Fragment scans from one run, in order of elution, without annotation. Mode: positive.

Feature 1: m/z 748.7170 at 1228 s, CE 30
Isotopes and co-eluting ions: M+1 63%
153.0131 81
199.8073 100
470.8110 93

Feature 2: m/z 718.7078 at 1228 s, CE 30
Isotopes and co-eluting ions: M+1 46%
78.5168 75
88.1124 100
88.2932 67
89.0601 59
191.5257 70
334.4579 64
385.6323 72

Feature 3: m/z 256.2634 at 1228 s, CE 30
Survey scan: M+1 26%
194.0096 17
226.8781 8
256.2636 100

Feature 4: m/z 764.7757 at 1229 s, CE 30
88.1120 21
98.2393 2
102.1275 100
102.4356 2
103.1314 4
134.5502 2

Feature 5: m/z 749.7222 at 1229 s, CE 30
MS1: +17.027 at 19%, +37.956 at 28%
88.1120 100
97.8409 5
185.6046 4
187.6646 4
201.4873 4
247.3210 5
304.0533 5
387.8360 5

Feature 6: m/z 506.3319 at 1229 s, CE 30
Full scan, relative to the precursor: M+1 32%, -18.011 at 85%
88.1120 100
103.9368 12
121.1351 11
146.1356 11

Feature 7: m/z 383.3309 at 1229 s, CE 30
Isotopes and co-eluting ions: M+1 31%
88.1121 26
222.7559 14
380.3618 16
383.3298 100

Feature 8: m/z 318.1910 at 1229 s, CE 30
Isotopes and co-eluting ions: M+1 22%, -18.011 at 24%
68.9964 88
166.8382 82
224.2548 100
302.3428 97

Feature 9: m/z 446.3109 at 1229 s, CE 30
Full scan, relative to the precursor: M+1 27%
88.1119 100
102.1276 53
163.2039 13
182.2324 13

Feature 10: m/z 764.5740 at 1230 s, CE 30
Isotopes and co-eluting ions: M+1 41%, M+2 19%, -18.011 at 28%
83.3281 2
88.1119 20
102.1275 100
349.2418 3

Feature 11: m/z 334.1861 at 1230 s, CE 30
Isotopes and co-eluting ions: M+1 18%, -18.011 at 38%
55.1344 90
56.5531 91
70.1172 82
82.8620 97
84.5896 92
154.6096 100

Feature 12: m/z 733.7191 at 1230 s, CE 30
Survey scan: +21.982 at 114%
77.7410 82
84.1358 73
84.4060 92
129.7515 87
153.7957 79
166.8302 100
279.2882 80
724.8370 81

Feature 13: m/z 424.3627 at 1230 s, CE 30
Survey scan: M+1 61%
84.9489 44
88.1121 59
89.0594 100
107.8656 42
133.0860 87
141.1036 36
173.9293 36
213.9164 47
239.1493 72

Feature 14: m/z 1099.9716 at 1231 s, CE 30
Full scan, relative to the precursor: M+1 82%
145.0947 15
310.3116 59
591.5688 100

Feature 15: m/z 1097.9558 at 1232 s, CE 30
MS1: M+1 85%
114.6973 88
126.4008 93
161.3306 92
281.5298 96
310.3127 84
342.8256 100
447.4377 91

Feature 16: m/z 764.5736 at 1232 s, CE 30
88.1120 40
102.1275 100
103.1311 10
162.7217 4

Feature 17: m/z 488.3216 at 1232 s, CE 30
88.1118 100
102.1276 40
142.1780 14
360.8943 15

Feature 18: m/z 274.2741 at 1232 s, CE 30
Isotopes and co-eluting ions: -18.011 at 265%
115.8540 14
181.2132 13
196.9385 13
227.9082 12
274.2736 100

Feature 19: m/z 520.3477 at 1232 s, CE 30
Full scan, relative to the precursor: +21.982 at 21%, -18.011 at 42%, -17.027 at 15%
88.1121 100
102.1276 86
112.0484 28
113.9127 30

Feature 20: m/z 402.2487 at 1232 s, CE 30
53.2686 16
54.1845 20
87.4646 15
88.1119 100
102.1277 59
238.3100 19

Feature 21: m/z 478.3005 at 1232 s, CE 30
88.1119 100

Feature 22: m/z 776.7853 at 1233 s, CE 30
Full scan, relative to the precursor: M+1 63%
88.1120 100
123.1177 4
133.0863 7
340.2228 4
358.3000 5
428.9680 4
545.8241 5

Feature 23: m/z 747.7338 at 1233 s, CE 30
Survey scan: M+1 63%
89.0594 95
91.0502 59
133.0858 100
134.1362 65
174.1352 65
561.7886 64

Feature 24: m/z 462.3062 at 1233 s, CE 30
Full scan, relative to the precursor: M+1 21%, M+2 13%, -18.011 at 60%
58.5515 13
70.6453 13
88.1119 100
102.1278 60

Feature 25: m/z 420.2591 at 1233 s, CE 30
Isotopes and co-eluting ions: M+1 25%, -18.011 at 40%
74.0380 29
88.1122 100
102.1273 49
169.0079 31
191.1156 26
245.0746 34
286.1889 29
313.7231 34
365.8255 28
411.7039 26

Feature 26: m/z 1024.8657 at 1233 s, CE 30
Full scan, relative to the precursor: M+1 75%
111.1164 35
180.8046 27
310.3106 100
324.3241 48
603.5751 72
617.5873 94

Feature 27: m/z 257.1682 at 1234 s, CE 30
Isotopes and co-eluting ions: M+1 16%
59.9811 10
175.0908 13
257.1677 100

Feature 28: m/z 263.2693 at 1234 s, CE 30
68.8822 9
118.1234 9
132.1381 100
146.1544 12
154.8706 10
159.9767 9
174.1222 8
224.9947 9

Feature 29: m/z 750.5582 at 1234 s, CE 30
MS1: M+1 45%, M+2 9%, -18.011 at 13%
88.1119 100

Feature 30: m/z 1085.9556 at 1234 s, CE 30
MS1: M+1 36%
310.3089 72
471.0517 62
591.5659 100
951.4842 57

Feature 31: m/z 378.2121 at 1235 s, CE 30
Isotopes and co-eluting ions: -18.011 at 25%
88.1122 100
135.8866 41
217.1157 40
254.7972 51

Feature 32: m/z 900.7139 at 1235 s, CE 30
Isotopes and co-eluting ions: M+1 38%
100.0804 6
121.1014 6
269.3223 5
632.4672 7
804.3408 5
900.7114 100

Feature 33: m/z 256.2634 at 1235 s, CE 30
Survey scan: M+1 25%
82.2398 6
89.5283 6
109.8270 5
256.2633 100

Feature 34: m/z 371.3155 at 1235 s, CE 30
88.1119 79
102.1274 34
111.0440 45
129.0546 100
215.2264 26

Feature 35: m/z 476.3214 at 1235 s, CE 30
88.1120 100
102.1276 60
172.0828 30
392.9677 37

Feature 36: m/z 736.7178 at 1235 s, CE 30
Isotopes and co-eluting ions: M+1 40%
88.1121 97
184.1020 99
185.0865 100
242.7630 85

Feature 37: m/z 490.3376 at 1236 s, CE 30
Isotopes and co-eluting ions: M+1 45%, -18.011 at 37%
88.1120 100
102.1278 40
127.0759 14
325.2533 17

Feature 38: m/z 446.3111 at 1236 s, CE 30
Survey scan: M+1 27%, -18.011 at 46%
69.6254 12
74.8035 15
81.6609 12
88.1119 100
102.1279 38
144.6784 14
249.9184 13
303.5302 13

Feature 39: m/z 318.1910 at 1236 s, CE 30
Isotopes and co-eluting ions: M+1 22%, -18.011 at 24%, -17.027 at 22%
53.6292 92
99.0448 83
181.7972 100
220.4199 92
232.3728 93
280.4587 92

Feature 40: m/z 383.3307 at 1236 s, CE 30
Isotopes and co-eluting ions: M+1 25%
88.1121 31
102.1279 19
156.0028 15
309.8557 15
383.3311 100

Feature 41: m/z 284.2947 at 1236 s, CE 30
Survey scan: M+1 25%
55.5646 13
65.6434 18
167.2654 13
273.6855 15
284.2950 100

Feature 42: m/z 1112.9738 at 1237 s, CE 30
287.8607 76
324.1865 79
446.8918 87
784.2350 100
939.2969 99

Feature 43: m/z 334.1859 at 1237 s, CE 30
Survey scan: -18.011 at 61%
51.7348 100
51.9923 95
88.0996 97
89.4896 87
101.7864 91
272.3611 93
272.6669 97

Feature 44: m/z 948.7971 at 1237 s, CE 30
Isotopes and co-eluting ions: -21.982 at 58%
250.0042 100
267.9955 88
367.0781 83
518.6808 86
767.4603 88

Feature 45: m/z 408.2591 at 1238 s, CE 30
88.1118 100
102.1276 52
141.8425 57
396.1246 60

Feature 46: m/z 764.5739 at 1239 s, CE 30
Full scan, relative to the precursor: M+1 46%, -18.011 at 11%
84.1319 2
88.1123 5
102.1275 100
105.3334 2
524.6248 2

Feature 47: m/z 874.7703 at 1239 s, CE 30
382.8963 86
570.2971 99
783.4824 87
787.3850 100

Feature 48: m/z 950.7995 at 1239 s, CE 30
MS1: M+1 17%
103.0620 80
116.0563 100
126.0641 78
131.9940 81
155.9467 77
162.1217 86
169.0907 77
174.8724 98
176.9012 85
190.8922 80
193.0400 79
262.2683 77
278.7957 87
321.0513 77
404.9687 80
519.9067 81
540.9498 88
561.7220 97
667.5441 83
753.3337 83
788.3265 81
812.3800 86

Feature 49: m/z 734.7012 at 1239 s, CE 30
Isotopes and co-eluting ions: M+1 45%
97.3535 79
104.7039 75
132.4617 88
160.3102 86
228.2971 83
522.2562 84
610.2690 100

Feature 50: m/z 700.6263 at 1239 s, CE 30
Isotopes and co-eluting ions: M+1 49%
89.0056 17
115.0214 23
143.0161 100
316.9001 8

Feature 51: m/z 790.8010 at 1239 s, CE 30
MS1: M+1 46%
88.1120 90
89.0599 85
102.1277 100
133.0864 61
184.0737 64
263.0130 42
438.3174 38

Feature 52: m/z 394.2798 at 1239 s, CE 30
69.0723 24
88.1121 100
89.0591 25
168.0316 26

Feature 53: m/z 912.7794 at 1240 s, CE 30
113.8669 77
121.1014 100
129.9972 82
225.0941 71
611.5064 74
680.8446 83
818.2039 81

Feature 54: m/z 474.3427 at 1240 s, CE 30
51.7028 17
62.4494 19
81.2583 16
88.1119 100
88.5497 17
102.1277 35
133.6294 18
245.3609 22
252.6874 17
362.1731 17

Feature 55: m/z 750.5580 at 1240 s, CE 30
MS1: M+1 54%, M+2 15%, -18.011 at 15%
88.1119 100
89.1151 3
134.0652 2
239.2031 2
452.1110 2
745.7097 2

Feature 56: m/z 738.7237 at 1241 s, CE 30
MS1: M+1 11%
82.8195 89
109.7261 83
151.8745 100
178.0545 71

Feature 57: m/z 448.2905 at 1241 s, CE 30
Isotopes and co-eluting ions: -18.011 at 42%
53.5618 9
56.4412 10
79.8680 9
80.5363 10
88.1120 100
102.1278 15
157.6443 11
230.6636 11
407.9829 11

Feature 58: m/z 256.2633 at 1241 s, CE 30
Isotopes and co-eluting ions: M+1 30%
177.0718 7
178.8018 7
194.0090 11
241.1199 7
256.2638 100

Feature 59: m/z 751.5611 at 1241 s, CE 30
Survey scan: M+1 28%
88.1120 100
89.1155 9
502.6031 4
583.4299 4
674.8918 4

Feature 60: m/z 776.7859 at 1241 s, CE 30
88.1121 100
133.0858 48
184.0752 48
305.8456 50
651.7100 47
683.1187 50

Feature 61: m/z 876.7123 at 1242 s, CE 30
250.2525 12
263.8970 11
513.1774 11
876.7106 100

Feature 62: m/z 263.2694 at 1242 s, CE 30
58.0692 9
132.1381 100
146.1541 20
239.7990 10

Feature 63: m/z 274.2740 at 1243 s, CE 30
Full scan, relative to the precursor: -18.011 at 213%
52.0732 12
88.0137 13
150.8766 12
274.2741 100

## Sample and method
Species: Caenorhabditis elegans
MS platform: Thermo Orbitrap ID-X Tribrid
Material: whole worms (day 1 adults)
Medium: NGM plates with OP50, 51 mM NaCl
Genotype: osm-8(dr170) mutant
Time: day 1 adult
Method: positive mode lipidomics, C18
This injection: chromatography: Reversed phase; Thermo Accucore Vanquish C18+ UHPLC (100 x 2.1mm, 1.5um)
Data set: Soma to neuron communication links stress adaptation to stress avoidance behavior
